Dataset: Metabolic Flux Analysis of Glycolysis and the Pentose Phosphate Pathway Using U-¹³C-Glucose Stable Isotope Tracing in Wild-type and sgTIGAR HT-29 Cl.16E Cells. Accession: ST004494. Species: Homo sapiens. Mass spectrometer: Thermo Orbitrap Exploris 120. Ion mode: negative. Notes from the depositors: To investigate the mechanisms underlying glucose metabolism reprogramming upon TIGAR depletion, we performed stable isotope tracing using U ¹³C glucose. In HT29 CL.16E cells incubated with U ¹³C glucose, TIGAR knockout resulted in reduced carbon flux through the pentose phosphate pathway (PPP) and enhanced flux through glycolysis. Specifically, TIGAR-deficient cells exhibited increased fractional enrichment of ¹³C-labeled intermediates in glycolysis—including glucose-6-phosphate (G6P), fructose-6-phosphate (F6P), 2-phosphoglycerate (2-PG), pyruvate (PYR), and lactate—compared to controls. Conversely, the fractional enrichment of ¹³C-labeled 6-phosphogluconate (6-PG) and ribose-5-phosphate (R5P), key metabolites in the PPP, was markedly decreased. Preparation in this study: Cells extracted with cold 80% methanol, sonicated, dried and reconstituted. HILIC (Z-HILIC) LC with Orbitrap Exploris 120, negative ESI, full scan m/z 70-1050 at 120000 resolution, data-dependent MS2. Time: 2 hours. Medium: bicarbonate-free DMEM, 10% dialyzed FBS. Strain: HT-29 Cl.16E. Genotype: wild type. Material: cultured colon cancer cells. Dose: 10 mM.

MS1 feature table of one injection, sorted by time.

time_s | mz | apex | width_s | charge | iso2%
270 | 158.0341 | 2.5e5 | 1 | - | -
270 | 76.0310 | 2.4e5 | 1 | - | -
271 | 648.0462 | 1.5e6 | 2 | 1 | 10
271 | 119.0170 | 1.1e6 | 2 | - | -
271 | 730.0493 | 9.6e5 | 2 | 1 | 15
271 | 812.0525 | 3.2e5 | 2 | 1 | -
271 | 416.0527 | 2.9e5 | 3 | - | -
271 | 918.0166 | 2.8e5 | 1 | 1 | -
271 | 498.0558 | 2.3e5 | 2 | - | -
271 | 664.0202 | 2.0e5 | 2 | - | -
271 | 580.0590 | 1.8e5 | 4 | - | -
271 | 238.0309 | 1.6e6 | 2 | 1 | 8
271 | 170.0434 | 7.4e5 | 1 | - | -
271 | 672.0075 | 5.2e5 | 2 | 1 | -
271 | 754.0104 | 4.8e5 | 2 | 1 | 16
271 | 836.0137 | 3.4e5 | 2 | 1 | 18
271 | 590.0046 | 2.5e5 | 2 | - | -
271 | 154.0622 | 1.5e6 | 1 | - | -
271 | 745.0606 | 3.6e5 | 2 | 1 | 21
271 | 851.0246 | 2.9e5 | 2 | - | -
272 | 417.0480 | 7.9e5 | 2 | 1 | 20
272 | 663.0572 | 6.6e5 | 2 | 1 | 15
272 | 499.0511 | 5.9e5 | 2 | - | -
272 | 581.0539 | 5.8e5 | 2 | 1 | 21
272 | 687.0182 | 3.1e5 | 2 | 1 | -
272 | 196.0542 | 2.9e5 | 1 | - | -
272 | 259.0911 | 2.9e5 | 5 | - | -
272 | 769.0214 | 2.5e5 | 2 | 1 | -
272 | 334.0497 | 2.4e5 | 4 | - | -
272 | 760.0710 | 1.9e5 | 2 | - | -
272 | 350.0556 | 1.9e5 | 2 | - | -
272 | 185.0542 | 1.7e6 | 1 | 1 | -
272 | 335.0450 | 6.8e5 | 2 | - | -
272 | 164.0387 | 6.0e5 | 2 | - | -
272 | 261.0526 | 4.6e5 | 2 | 1 | -
272 | 253.0418 | 3.3e5 | 2 | - | -
272 | 596.0647 | 2.9e5 | 2 | - | -
272 | 514.0617 | 2.2e5 | 2 | - | -
272 | 784.0326 | 1.9e5 | 2 | - | -
272 | 159.0023 | 1.8e6 | 2 | - | -
272 | 221.0307 | 1.3e6 | 2 | - | -
272 | 170.0435 | 1.2e6 | 1 | 1 | 24
272 | 196.9943 | 8.6e5 | 1 | - | -
272 | 89.0244 | 6.8e5 | 11 | - | -
272 | 178.9837 | 5.0e5 | 2 | - | -
272 | 229.0806 | 3.5e5 | 2 | - | -
272 | 83.0250 | 3.1e5 | 2 | - | -
272 | 678.0678 | 2.6e5 | 2 | - | -
272 | 432.0588 | 2.4e5 | 2 | - | -
272 | 431.0635 | 2.0e5 | 2 | - | -
272 | 702.0293 | 2.0e5 | 2 | - | -
272 | 199.0700 | 2.0e5 | 2 | - | -
272 | 513.0667 | 1.8e5 | 2 | - | -
272 | 349.0605 | 1.8e5 | 2 | - | -
272 | 185.0544 | 1.7e6 | 2 | 1 | -
272 | 203.0285 | 1.2e6 | 4 | - | -
272 | 146.9660 | 8.9e5 | 3 | - | -
272 | 173.0180 | 3.2e5 | 2 | - | -
272 | 248.0533 | 2.9e5 | 2 | - | -
272 | 124.0074 | 2.0e5 | 5 | - | -
272 | 85.0295 | 1.9e5 | 4 | - | -
272 | 342.0571 | 1.8e5 | 2 | - | -
273 | 251.0633 | 1.2e6 | 2 | - | -
273 | 251.0762 | 8.7e5 | 2 | - | -
273 | 154.9474 | 6.5e5 | 2 | - | -
273 | 172.9579 | 4.5e5 | 2 | - | -
273 | 152.9958 | 3.1e5 | 2 | - | -
273 | 75.0088 | 2.7e5 | 3 | - | -
273 | 280.0287 | 2.1e5 | 3 | - | -
273 | 142.0203 | 1.4e6 | 5 | - | -
273 | 324.0790 | 3.5e5 | 2 | - | -
273 | 243.0732 | 2.9e5 | 1 | - | -
273 | 488.0851 | 2.8e5 | 3 | - | -
273 | 298.1297 | 2.5e5 | 4 | - | -
273 | 200.0678 | 2.5e5 | 2 | - | -
273 | 71.0139 | 2.0e5 | 3 | - | -
273 | 165.0405 | 1.4e6 | 6 | - | -
273 | 293.0044 | 4.0e5 | 2 | - | -
273 | 406.0820 | 3.5e5 | 2 | - | -
273 | 428.0637 | 3.4e5 | 2 | - | -
273 | 570.0879 | 3.1e5 | 2 | - | -
273 | 410.1270 | 2.5e5 | 1 | - | -
273 | 177.0405 | 2.3e5 | 4 | - | -
273 | 738.1392 | 2.2e5 | 1 | - | -
273 | 510.0668 | 2.1e5 | 2 | - | -
273 | 652.0912 | 2.1e5 | 2 | - | -
273 | 236.0653 | 1.9e5 | 2 | - | -
273 | 257.0755 | 5.9e5 | 2 | - | -
273 | 223.0280 | 4.5e5 | 12 | - | -
273 | 332.0899 | 4.3e5 | 2 | - | -
273 | 303.0810 | 3.1e5 | 2 | - | -
273 | 413.0943 | 2.9e5 | 2 | - | -
273 | 369.1221 | 2.9e5 | 3 | - | -
273 | 93.0458 | 2.5e5 | 6 | - | -
273 | 574.1328 | 2.2e5 | 2 | - | -
273 | 281.2487 | 1.8e5 | 4 | - | -
274 | 212.0289 | 6.4e5 | 4 | - | -
274 | 329.0870 | 5.4e5 | 3 | - | -
274 | 363.1022 | 5.3e5 | 2 | - | -
274 | 499.2184 | 3.8e5 | 4 | - | -
274 | 492.1300 | 2.8e5 | 2 | - | -
274 | 78.2786 | 2.2e5 | 2 | - | -
274 | 379.0523 | 2.0e5 | 2 | - | -
274 | 314.1102 | 1.8e6 | 1 | - | -
274 | 317.1264 | 9.6e5 | 3 | 1 | -
274 | 309.0681 | 9.2e5 | 4 | - | -
274 | 125.0357 | 5.6e5 | 4 | - | -
274 | 487.1780 | 4.6e5 | 4 | 1 | -
274 | 134.0472 | 3.9e5 | 11 | - | -
274 | 585.1487 | 3.0e5 | 2 | - | -
274 | 82.0298 | 2.4e5 | 2 | - | -
274 | 333.0917 | 2.4e5 | 4 | - | -
274 | 269.0878 | 2.3e5 | 3 | - | -
274 | 656.1361 | 2.0e5 | 2 | - | -
274 | 395.1159 | 1.7e6 | 3 | 1 | 6
274 | 203.0866 | 1.5e6 | 4 | - | -
274 | 563.1671 | 1.3e6 | 2 | - | -
274 | 477.1191 | 1.2e6 | 3 | 1 | -
274 | 146.0590 | 1.1e6 | 3 | - | -
274 | 249.0468 | 8.7e5 | 5 | - | -
274 | 203.0205 | 8.3e5 | 4 | - | -
274 | 137.0357 | 4.2e5 | 6 | - | -
274 | 335.0950 | 4.2e5 | 3 | - | -
274 | 114.0561 | 3.0e5 | 17 | - | -
274 | 150.0172 | 2.8e5 | 2 | - | -
274 | 667.1519 | 2.5e5 | 3 | - | -
274 | 642.1284 | 2.0e5 | 2 | - | -
275 | 101.0721 | 1.0e6 | 3 | - | -
275 | 649.2150 | 8.8e5 | 2 | - | -
275 | 84.0455 | 8.2e5 | 3 | - | -
275 | 731.2183 | 6.3e5 | 2 | 1 | -
275 | 727.1732 | 5.8e5 | 3 | - | -
275 | 417.0980 | 3.6e5 | 3 | - | -
275 | 817.2663 | 3.5e5 | 2 | - | -
275 | 205.0175 | 3.0e5 | 4 | - | -
275 | 314.1102 | 1.5e6 | 2 | - | -
275 | 645.1701 | 9.3e5 | 2 | 1 | -
275 | 149.0753 | 6.4e5 | 3 | - | -
275 | 295.1023 | 4.2e5 | 4 | - | -
275 | 82.0298 | 2.9e5 | 1 | - | -
275 | 357.0769 | 2.6e5 | 3 | - | -
275 | 99.0564 | 2.1e5 | 3 | - | -
275 | 503.1461 | 1.9e5 | 2 | - | -
275 | 753.2000 | 1.9e5 | 2 | - | -
275 | 559.1221 | 9.5e5 | 3 | 1 | -
275 | 331.0500 | 7.0e5 | 5 | - | -
275 | 499.1011 | 5.2e5 | 3 | 1 | -
275 | 813.2212 | 4.6e5 | 2 | - | -
275 | 231.0368 | 4.1e5 | 4 | - | -
275 | 809.1762 | 3.6e5 | 3 | 1 | -
275 | 564.1705 | 3.0e5 | 1 | - | -
275 | 98.0248 | 2.3e5 | 4 | - | -
275 | 150.0787 | 2.3e5 | 3 | - | -
275 | 899.2695 | 2.2e5 | 2 | - | -
275 | 749.1548 | 2.0e5 | 2 | - | -
275 | 581.1043 | 3.8e5 | 4 | - | -
275 | 663.1073 | 2.8e5 | 3 | - | -
275 | 895.2239 | 2.1e5 | 2 | - | -
275 | 728.1765 | 1.9e5 | 2 | - | -
276 | 391.0711 | 9.6e5 | 4 | 1 | -
276 | 641.1252 | 8.4e5 | 3 | - | -
276 | 229.0718 | 2.7e5 | 4 | - | -
276 | 158.9391 | 2.0e5 | 4 | - | -
276 | 230.0471 | 2.0e5 | 1 | - | -
276 | 168.0472 | 1.7e5 | 4 | - | -
276 | 473.0741 | 6.1e5 | 5 | - | -
276 | 85.0043 | 5.5e5 | 14 | - | -
276 | 723.1283 | 4.1e5 | 3 | 1 | -
276 | 805.1314 | 3.0e5 | 4 | - | -
276 | 146.9659 | 1.1e6 | 1 | - | -
276 | 413.0530 | 9.6e5 | 5 | 1 | -
276 | 495.0561 | 5.6e5 | 3 | 1 | -
276 | 829.0924 | 2.4e5 | 2 | - | -
276 | 555.0772 | 5.6e5 | 5 | 1 | -
276 | 577.0592 | 4.3e5 | 3 | 1 | -
276 | 637.0802 | 4.1e5 | 3 | 1 | -
276 | 911.0955 | 1.8e5 | 2 | - | -
277 | 172.9579 | 2.6e5 | 2 | - | -
277 | 659.0623 | 2.3e5 | 3 | 1 | -
277 | 661.0415 | 1.8e5 | 3 | - | -
277 | 719.0833 | 3.5e5 | 4 | - | -
277 | 743.0448 | 3.4e5 | 3 | - | -
277 | 825.0482 | 2.8e5 | 2 | - | -
277 | 683.0232 | 2.0e5 | 3 | - | -
277 | 765.0262 | 1.9e5 | 3 | - | -
278 | 116.9286 | 4.0e5 | 5 | - | -
278 | 260.0234 | 1.8e5 | 2 | - | -
278 | 469.0292 | 1.4e6 | 4 | 1 | -
278 | 143.9915 | 4.8e5 | 2 | - | -
278 | 492.9904 | 3.1e5 | 4 | - | -
278 | 715.0384 | 2.9e5 | 4 | 1 | -
278 | 574.9936 | 5.6e5 | 3 | - | -
278 | 116.9725 | 3.8e5 | 5 | - | -
278 | 821.0028 | 3.6e5 | 3 | 1 | -
278 | 754.9735 | 2.1e5 | 3 | - | -
278 | 551.0324 | 1.1e6 | 4 | 1 | -
278 | 656.9966 | 7.5e5 | 3 | 1 | 5
278 | 633.0353 | 7.2e5 | 4 | - | -
278 | 738.9997 | 5.5e5 | 3 | - | -
278 | 410.9873 | 4.2e5 | 4 | 1 | -
